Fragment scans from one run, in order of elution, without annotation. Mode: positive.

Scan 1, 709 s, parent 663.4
mz,intensity
159.0,8
222.2,10
227.0,25
249.2,6
262.2,17
294.9,10
320.9,7
362.9,29
430.9,17
439.2,31
495.3,31
496.3,10
497.3,7
498.9,9
551.3,19
607.4,25
608.4,8
660.4,7
661.6,10
663.3,7
663.5,100
663.5,8

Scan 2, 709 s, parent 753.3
mz,intensity
227.0,11
245.1,5
311.9,5
419.2,5
499.3,6
515.9,5
619.5,7
639.1,5
671.3,5
685.0,5
685.4,100
686.4,46
687.4,12
709.4,18
710.4,22
711.4,15
712.4,17
713.4,6
717.5,5
718.3,5
749.5,5
753.4,10

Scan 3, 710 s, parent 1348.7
mz,intensity
159.0,8
176.7,7
227.0,20
301.2,6
430.9,10
439.1,9
474.9,6
548.9,6
566.9,6
600.9,6
634.9,8
685.4,100
685.6,6
686.4,56
686.6,6
687.4,26
703.5,6
842.2,7
1161.8,7
1263.8,6
1270.1,7
1348.9,26

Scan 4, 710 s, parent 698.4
mz,intensity
131.7,10
159.0,15
173.1,11
227.0,100
294.9,19
326.9,9
362.9,18
385.2,11
404.9,9
416.9,9
424.8,15
430.9,51
473.3,10
518.4,9
558.9,9
562.1,11
566.9,38
634.9,12
661.8,10
669.5,9
698.3,9
698.5,39

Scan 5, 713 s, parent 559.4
mz,intensity
159.0,10
163.0,5
163.1,6
216.9,6
227.0,8
235.2,5
274.7,5
330.8,7
352.9,9
354.9,9
364.0,5
371.6,6
420.9,5
425.1,6
499.3,5
516.5,7
555.9,5
556.4,5
556.6,5
557.4,5
559.4,10
559.5,100

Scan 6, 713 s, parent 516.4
mz,intensity
108.0,9
159.0,10
176.0,9
203.9,8
227.0,29
242.9,9
243.9,15
362.9,7
379.1,10
379.9,16
419.4,8
447.9,8
450.1,9
451.2,8
493.0,9
498.9,9
511.5,8
514.5,14
516.4,9
516.5,100

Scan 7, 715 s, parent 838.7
mz,intensity
159.0,16
169.1,9
175.1,9
227.0,100
291.0,9
362.9,32
371.2,9
430.9,27
431.9,15
433.0,8
498.9,14
500.9,8
566.9,50
567.9,13
636.8,10
702.9,36
703.9,8
743.6,9
770.9,22
838.6,8
838.8,9
838.9,9

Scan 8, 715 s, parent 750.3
mz,intensity
107.0,8
135.0,9
227.0,16
252.9,9
281.9,9
362.9,16
392.6,10
466.5,10
591.4,10
663.0,8
685.4,71
686.4,36
709.4,100
709.5,10
710.1,8
710.4,40
711.4,47
712.4,13
746.8,15
747.9,17
748.7,9
750.5,11

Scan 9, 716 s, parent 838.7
mz,intensity
54.7,6
63.8,6
159.0,16
165.1,6
173.1,11
198.0,9
226.9,7
227.0,100
229.0,9
362.9,21
369.2,6
430.9,33
437.2,6
447.9,6
498.9,10
537.3,6
566.9,24
567.9,7
634.9,13
702.9,42
770.9,7
776.5,8

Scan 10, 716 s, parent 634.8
mz,intensity
140.0,7
153.3,6
159.0,28
173.2,6
227.0,100
228.0,14
239.2,6
294.9,8
303.2,6
362.9,45
430.9,90
431.9,14
482.5,6
498.9,8
538.6,7
574.9,7
611.5,7
631.6,6
632.4,6
632.4,6
634.4,14
634.5,8

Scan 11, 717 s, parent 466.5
mz,intensity
159.0,1
163.0,1
227.0,2
239.1,1
242.3,2
243.3,1
244.3,1
289.3,1
297.9,1
338.1,1
368.2,1
373.2,1
401.2,1
450.8,1
451.5,1
464.2,1
464.5,1
464.8,1
464.9,1
466.3,1
466.3,1
466.5,100

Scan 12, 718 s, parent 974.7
mz,intensity
158.4,7
159.0,26
159.0,7
227.0,100
242.9,7
294.9,16
313.2,8
362.9,45
363.9,13
430.9,15
466.5,9
494.6,10
566.9,10
702.9,24
770.9,13
772.8,7
837.6,7
838.8,33
906.8,9
910.8,10
972.5,8
974.8,7

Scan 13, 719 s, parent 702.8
mz,intensity
80.6,7
159.0,37
227.0,100
228.0,8
289.1,7
294.9,8
362.9,34
363.0,7
363.9,10
399.2,8
430.9,99
431.9,21
498.9,23
566.9,30
568.9,7
636.9,8
699.0,9
699.5,13
700.4,11
700.5,13
702.4,11
702.9,8

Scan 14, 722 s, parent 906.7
mz,intensity
159.0,25
162.0,6
227.0,100
228.0,15
242.9,5
276.5,6
277.2,7
362.9,22
430.9,6
430.9,34
433.3,6
450.3,6
498.9,18
566.9,12
634.9,21
636.9,7
637.4,8
702.9,33
770.8,30
838.8,8
872.0,6
906.8,8

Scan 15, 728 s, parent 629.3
mz,intensity
57.8,5
97.1,5
155.9,5
159.0,5
226.5,6
226.9,20
228.0,5
294.9,6
341.4,4
342.4,5
362.9,16
388.1,5
430.9,9
466.5,5
490.8,5
585.5,5
593.4,6
603.1,4
626.3,4
626.4,5
629.4,100
629.6,6

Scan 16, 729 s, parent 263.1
mz,intensity
64.4,5
102.7,5
108.9,5
116.7,5
141.6,6
147.5,6
166.2,5
183.4,8
192.9,7
205.9,5
212.4,5
219.8,5
242.9,5
242.9,5
243.0,6
246.1,5
252.9,5
253.0,5
261.1,100
261.2,7
263.1,77
263.2,20

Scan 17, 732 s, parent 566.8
mz,intensity
90.2,4
159.0,25
160.0,5
227.0,100
228.0,8
229.0,4
294.9,20
321.6,5
362.9,58
363.9,9
364.9,5
395.2,4
412.4,4
430.9,59
431.9,7
466.5,4
498.9,6
500.9,4
510.6,4
564.6,6
566.6,11
566.9,4

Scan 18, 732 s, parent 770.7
mz,intensity
109.1,7
159.0,24
227.0,100
235.1,6
243.7,6
244.0,5
358.2,6
362.9,30
379.2,6
420.9,5
430.9,30
431.9,10
498.9,32
499.9,8
566.9,21
567.9,11
634.9,26
702.9,12
710.4,5
716.7,6
767.5,6
770.8,11

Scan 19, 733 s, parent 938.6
mz,intensity
133.0,10
146.1,9
159.0,25
227.0,100
229.0,11
294.9,11
353.1,10
362.9,16
390.1,10
430.9,35
431.9,11
498.9,18
546.9,10
566.9,20
634.9,18
664.5,14
693.3,12
770.9,14
791.8,9
800.9,9
938.5,21
938.9,11

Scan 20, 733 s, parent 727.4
mz,intensity
128.4,3
147.1,3
159.0,4
196.0,3
216.9,3
227.0,11
320.9,4
366.9,3
367.9,3
490.9,3
494.6,3
588.5,3
603.5,3
675.2,3
685.4,100
686.4,47
687.4,10
688.4,6
708.7,3
725.5,4
725.7,4
727.5,9

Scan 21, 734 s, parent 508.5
mz,intensity
226.9,6
229.0,7
256.3,6
256.3,6
256.3,7
270.3,6
284.3,6
298.3,6
302.2,6
325.3,6
371.2,8
432.9,7
442.1,6
465.5,7
470.2,6
492.5,6
505.5,6
506.4,7
506.5,12
506.6,8
508.2,9
508.6,100

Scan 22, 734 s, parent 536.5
mz,intensity
149.2,11
181.8,7
226.9,12
228.0,7
232.9,6
282.3,6
282.3,8
284.3,17
284.3,6
285.3,7
298.9,8
469.3,7
481.8,9
492.5,8
533.4,7
534.4,8
534.6,7
534.9,8
536.2,9
536.5,8
536.5,8
536.6,100

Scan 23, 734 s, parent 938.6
mz,intensity
159.0,17
227.0,100
294.9,9
362.9,23
363.9,12
378.3,9
446.8,9
498.9,28
552.2,11
566.9,24
634.9,20
634.9,9
644.4,10
702.9,13
730.0,11
733.5,9
800.5,9
919.5,14
920.5,12
921.5,11
922.5,11
938.5,13

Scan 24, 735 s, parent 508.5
mz,intensity
97.1,4
159.0,4
173.1,3
226.9,3
254.3,6
258.3,4
340.4,3
371.2,10
375.0,4
378.9,4
379.9,3
390.2,3
439.1,6
440.2,5
442.9,4
464.5,4
465.5,3
492.5,9
493.5,4
506.5,5
508.6,100
508.8,6

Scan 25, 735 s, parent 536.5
mz,intensity
124.1,7
140.8,8
227.0,15
242.9,7
252.3,9
254.3,8
284.3,9
284.3,7
285.3,8
294.9,8
299.0,9
336.9,16
341.0,7
353.2,7
520.5,7
532.0,8
532.9,8
533.3,9
533.8,8
534.3,8
534.6,11
536.6,100

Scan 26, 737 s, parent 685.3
mz,intensity
109.0,4
159.0,6
160.0,3
214.7,4
215.1,4
226.9,4
267.0,3
362.9,3
376.5,3
407.4,2
447.9,3
511.4,3
523.6,3
529.5,3
532.3,2
621.5,3
628.3,3
649.0,3
682.7,3
683.4,6
685.4,3
685.4,100

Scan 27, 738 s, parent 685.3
mz,intensity
159.0,7
165.1,4
227.0,8
228.0,5
243.7,4
347.0,3
465.2,3
498.9,3
515.0,3
522.6,4
526.5,3
548.4,3
558.9,3
566.9,3
567.3,3
595.5,3
613.0,4
620.5,5
683.5,4
685.4,100
685.6,3
685.7,6

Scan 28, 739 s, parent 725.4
mz,intensity
159.0,6
173.1,3
227.0,10
266.0,3
275.1,3
385.2,3
398.8,3
446.3,3
469.3,11
497.3,4
498.3,9
546.9,3
593.5,3
607.4,4
654.9,3
684.2,4
685.4,100
685.6,4
686.4,32
687.4,8
690.1,5
725.5,36

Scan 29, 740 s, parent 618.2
mz,intensity
219.1,11
287.1,20
301.0,14
308.7,10
315.1,100
316.1,12
317.1,60
333.1,93
334.1,15
335.1,82
521.2,86
522.2,22
523.2,45
524.2,13
524.3,10
563.2,10
564.2,11
577.3,92
578.3,42
579.3,61
580.3,10
618.5,10

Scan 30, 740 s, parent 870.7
mz,intensity
159.0,9
227.0,100
242.9,11
291.2,14
362.9,23
425.9,10
430.9,58
441.3,9
467.0,9
492.2,10
566.9,12
634.9,23
664.5,14
692.8,10
703.9,11
777.3,10
808.8,12
830.3,10
865.3,11
867.6,13
867.7,10
870.8,13

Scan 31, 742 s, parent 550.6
mz,intensity
64.3,9
65.9,9
117.1,11
226.9,10
240.3,9
243.2,10
243.9,11
254.3,11
255.3,18
298.3,9
311.3,10
413.3,10
468.2,9
484.3,13
492.6,11
506.5,9
508.5,12
547.3,13
548.3,22
548.6,18
550.5,10
550.6,100

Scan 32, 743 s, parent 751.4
mz,intensity
159.0,11
227.0,18
243.0,4
294.9,5
362.9,11
430.9,6
469.3,5
477.9,4
495.3,4
497.3,10
511.9,3
612.9,4
685.4,4
693.3,4
709.4,30
710.4,20
711.4,28
712.4,7
713.3,4
747.8,5
749.5,8
751.5,100

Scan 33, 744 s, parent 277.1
mz,intensity
126.9,8
150.4,6
173.1,7
221.2,9
223.2,6
233.1,7
242.8,6
252.0,6
255.1,6
271.1,6
274.2,12
275.1,5
275.1,13
275.2,5
277.1,8
277.1,38
277.2,100

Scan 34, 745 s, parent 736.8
mz,intensity
118.5,10
159.0,36
227.0,100
228.0,12
266.0,9
294.9,17
362.9,33
363.9,10
430.9,42
431.9,10
434.9,9
479.9,12
493.1,10
495.6,15
505.0,10
542.7,11
566.9,15
634.9,22
702.9,18
733.5,9
734.6,9
736.5,18

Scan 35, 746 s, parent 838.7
mz,intensity
47.1,6
159.0,10
226.9,6
227.0,100
229.0,6
294.9,16
362.9,47
430.9,45
437.2,6
496.3,8
563.3,6
566.9,22
567.9,9
634.9,8
702.9,45
703.9,10
704.9,10
770.9,14
805.4,7
836.6,6
838.6,11
838.8,23

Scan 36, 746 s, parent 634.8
mz,intensity
91.0,6
106.0,6
154.1,7
159.0,63
160.0,6
194.0,6
227.0,100
228.0,11
242.2,6
243.9,6
264.3,6
294.9,13
362.9,75
363.9,7
430.9,45
431.9,8
498.9,22
501.0,6
566.9,13
598.9,6
600.4,6
634.4,8

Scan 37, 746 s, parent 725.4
mz,intensity
142.9,7
197.1,8
227.0,22
252.9,7
252.9,7
320.9,12
336.9,7
362.9,15
371.2,8
417.3,10
430.9,8
469.3,7
524.8,7
538.6,8
659.4,8
681.4,7
685.4,100
686.4,74
687.4,23
722.5,12
725.1,8
725.5,25

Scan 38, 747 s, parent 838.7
mz,intensity
159.0,17
227.0,100
228.0,5
229.0,5
263.1,4
294.9,7
362.9,28
430.9,34
432.0,4
432.9,4
498.9,9
566.9,38
567.9,5
571.1,4
634.9,10
635.8,5
644.9,4
702.9,21
758.0,4
770.9,9
823.4,5
838.8,5

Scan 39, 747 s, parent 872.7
mz,intensity
159.0,9
169.7,9
210.7,9
227.0,100
311.0,9
313.1,13
351.2,10
362.9,18
430.9,29
498.9,28
523.2,9
566.9,27
634.9,12
642.8,12
702.9,23
703.9,9
734.4,10
770.8,13
855.9,10
869.7,14
872.6,16
872.7,13

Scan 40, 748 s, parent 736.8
mz,intensity
46.2,10
79.8,10
106.0,10
159.0,15
227.0,100
294.9,10
362.9,40
430.9,61
443.2,10
494.6,15
495.6,10
498.9,23
536.8,9
566.9,15
598.9,9
669.5,9
693.4,9
702.9,13
703.9,11
732.7,10
733.5,9
734.5,14

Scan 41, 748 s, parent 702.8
mz,intensity
61.1,4
115.9,6
159.0,26
227.0,100
228.0,7
275.3,5
294.9,13
362.9,24
368.4,4
430.9,55
431.9,19
432.9,8
498.9,29
566.9,26
567.9,4
633.3,7
634.9,8
699.0,5
699.5,6
700.6,4
702.4,9
702.9,8

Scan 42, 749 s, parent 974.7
mz,intensity
107.0,9
160.0,8
227.0,100
228.0,14
294.9,10
362.9,52
363.9,11
430.9,26
431.9,12
450.2,9
466.5,10
494.6,10
498.9,12
522.6,14
566.9,14
634.9,10
702.9,31
771.9,8
839.8,9
872.3,8
906.8,9
969.7,8

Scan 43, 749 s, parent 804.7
mz,intensity
146.1,35
159.0,13
218.9,10
219.1,10
227.0,100
228.0,10
294.9,9
303.2,9
326.2,11
362.9,44
430.9,21
431.9,9
490.9,9
498.9,15
522.6,11
523.6,12
566.9,15
666.8,10
669.2,9
702.9,22
722.8,10
803.0,10

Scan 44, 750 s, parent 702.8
mz,intensity
52.1,7
159.0,41
227.0,82
229.0,9
236.1,6
249.0,6
253.1,6
291.8,6
294.9,12
295.1,6
298.9,6
362.9,41
389.0,6
430.9,100
498.9,25
566.9,14
568.9,9
669.5,6
699.0,7
700.5,6
702.4,12
702.9,6

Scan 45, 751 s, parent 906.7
mz,intensity
104.4,8
226.9,100
352.8,7
362.9,41
362.9,6
363.9,9
430.9,36
431.9,10
498.8,21
566.8,23
568.8,7
634.8,33
635.8,8
702.8,40
703.8,7
737.9,6
770.7,42
770.8,6
771.7,9
838.7,19
842.2,6
906.7,9

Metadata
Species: Cyanobacteria
Mass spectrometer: maXis
Preparation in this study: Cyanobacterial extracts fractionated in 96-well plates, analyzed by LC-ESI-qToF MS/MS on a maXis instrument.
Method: LC-ESI-qToF MS/MS, maXis
Data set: Cyanobacteria
MassIVE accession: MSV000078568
